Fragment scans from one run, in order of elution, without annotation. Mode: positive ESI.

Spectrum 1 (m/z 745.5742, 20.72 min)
LARGE at m/z 184.0731 86.0969.
MEDIUM at m/z 124.9999 185.0769 60.0816.
SMALL at m/z 227.8096 81.0703 95.0860 93.0703 376.2173 377.2267.

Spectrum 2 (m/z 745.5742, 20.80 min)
LARGE at m/z 184.0731 86.0969.
MEDIUM at m/z 124.9996 185.0766 377.2254.
SMALL at m/z 95.0860 60.0817 81.0704 227.8200 745.5691 67.0551 83.0862 376.2170 87.1005 96.0898 113.1309.

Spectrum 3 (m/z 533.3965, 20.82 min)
LARGE at m/z 263.1639 143.0156 55.0186 73.0291 57.0707 107.0496 54.9915 82.0322.

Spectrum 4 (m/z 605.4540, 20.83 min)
LARGE at m/z 237.1092 405.9993 109.1011 196.1221 170.8213 70.0093 446.9385 136.0533 95.0863.

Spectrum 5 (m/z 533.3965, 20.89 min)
LARGE at m/z 263.1648 55.0189 95.0863 97.1014 86.9269 108.0534 126.8763.

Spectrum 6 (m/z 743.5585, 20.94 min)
LARGE at m/z 375.2137.
MEDIUM at m/z 357.2032 743.5595 95.0860 161.1316 147.1167.
SMALL at m/z 123.1167 69.0708 179.0673 664.8604 135.1171 694.2075 185.1760 152.1198 109.1016 81.0702 67.0552 98.9977.

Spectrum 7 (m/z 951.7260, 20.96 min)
LARGE at m/z 95.0860 81.0705 67.0549 734.9752 580.1484 69.0704.

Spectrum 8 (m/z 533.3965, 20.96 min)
LARGE at m/z 263.1637 433.1573 57.0706 55.0187 73.0292 50.9968 186.9320 60.9734 89.0605.

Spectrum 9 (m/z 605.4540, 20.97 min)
LARGE at m/z 237.1083 69.0705 57.0709 461.2442 97.1016 539.8402 287.6925 403.0598.

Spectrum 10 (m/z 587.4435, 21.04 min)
LARGE at m/z 412.5020 580.0125 147.1179 256.7091 82.9588.

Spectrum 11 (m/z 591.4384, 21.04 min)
LARGE at m/z 57.0709 81.0706 221.7543 182.9942 193.0821 85.1023 272.9796 89.1187 102.0186.

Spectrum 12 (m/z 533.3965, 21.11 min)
LARGE at m/z 163.1116 263.1646 164.1143 55.0187 490.8136 433.1572 95.0863.

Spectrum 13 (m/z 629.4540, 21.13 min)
LARGE at m/z 422.0576 625.7876 602.5475 561.0208 74.0775.

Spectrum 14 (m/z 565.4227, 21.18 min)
LARGE at m/z 195.0993 57.0706 128.0225 306.9518 279.3065.

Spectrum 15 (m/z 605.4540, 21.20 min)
LARGE at m/z 57.0708 237.1093 517.4604 233.2542 69.0706 444.4712 603.8964 596.9760 53.9792 108.8431.

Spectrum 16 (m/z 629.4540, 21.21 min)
LARGE at m/z 71.3201.
MEDIUM at m/z 97.7040 71.3158 176.3618 92.5001 55.4094 320.8162 95.0863 383.5685 70.8300 83.4987 138.0706.

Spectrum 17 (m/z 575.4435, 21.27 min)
LARGE at m/z 67.0552 95.0861 81.0707 81.9352 243.2575 235.8015 392.8003 231.1436 59.0492.

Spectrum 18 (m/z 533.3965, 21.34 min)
LARGE at m/z 57.0707 179.1063.
MEDIUM at m/z 55.0188 263.1673 257.9731 54.9794 143.0157 112.8685 53.0498.

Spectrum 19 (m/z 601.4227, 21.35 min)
LARGE at m/z 95.0860 67.0550 57.0706 55.0551 89.0600 83.0860 177.1029 99.0329 109.1017 221.0138 81.0705 92.9424 237.7392 356.2997 231.8050.

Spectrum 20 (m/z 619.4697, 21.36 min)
LARGE at m/z 57.0707 95.0859 85.1016 169.1586 71.0861 81.0705 411.3459 109.1016 229.2808 411.0228 345.0742 73.0290 73.9684.

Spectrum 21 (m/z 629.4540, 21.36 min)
LARGE at m/z 71.3177 97.7062.
MEDIUM at m/z 98.2615 529.1533 86.8536.

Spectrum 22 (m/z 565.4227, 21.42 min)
LARGE at m/z 282.2786 310.3100.
MEDIUM at m/z 309.3255 281.2952.
SMALL at m/z 282.2472 299.3050 327.3383 71.0862 57.0708 89.0606 217.0448 54.0759 419.2791 95.0863 121.0628 110.9415.

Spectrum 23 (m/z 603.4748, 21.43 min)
LARGE at m/z 69.0706 81.0704 95.0860 67.0549 212.1346 83.0857 217.2145 383.0285.

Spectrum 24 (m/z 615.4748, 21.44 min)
LARGE at m/z 95.0859 57.0708 89.0599 85.1015 412.3483 71.0862 69.0707 107.9805 54.9038.

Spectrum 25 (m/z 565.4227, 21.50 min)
LARGE at m/z 282.2786 310.3100.
MEDIUM at m/z 281.2948 309.3256.
SMALL at m/z 299.3058 327.3367 61.0769 57.0707 71.0863.

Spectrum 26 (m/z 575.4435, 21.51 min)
LARGE at m/z 81.0705 358.3962 146.0552 344.7293 62.9564 54.9918 505.4514 181.0997 95.9162.

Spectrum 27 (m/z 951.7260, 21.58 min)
LARGE at m/z 227.2026 81.0706 530.4385 69.0343.

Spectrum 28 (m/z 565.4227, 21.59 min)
LARGE at m/z 310.3101 282.2786.
MEDIUM at m/z 309.3259 281.2935.
SMALL at m/z 57.0707 299.3056 377.9820 470.5029 203.2095 294.9433 69.0347 105.0868.

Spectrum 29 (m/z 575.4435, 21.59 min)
LARGE at m/z 81.0704 431.9692 410.3309 136.8766 512.5426 179.9293 155.2029.

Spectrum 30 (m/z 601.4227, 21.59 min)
LARGE at m/z 67.0550 89.0601 454.9319 55.0549 57.0708 73.0295 569.3294 273.9106 337.9288 188.1153.

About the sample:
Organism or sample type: Homo sapiens
Instrument: Q Exactive Plus
Extract: MTBE/methanol
Clinical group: lean, no diabetes
Material: blood plasma
Study: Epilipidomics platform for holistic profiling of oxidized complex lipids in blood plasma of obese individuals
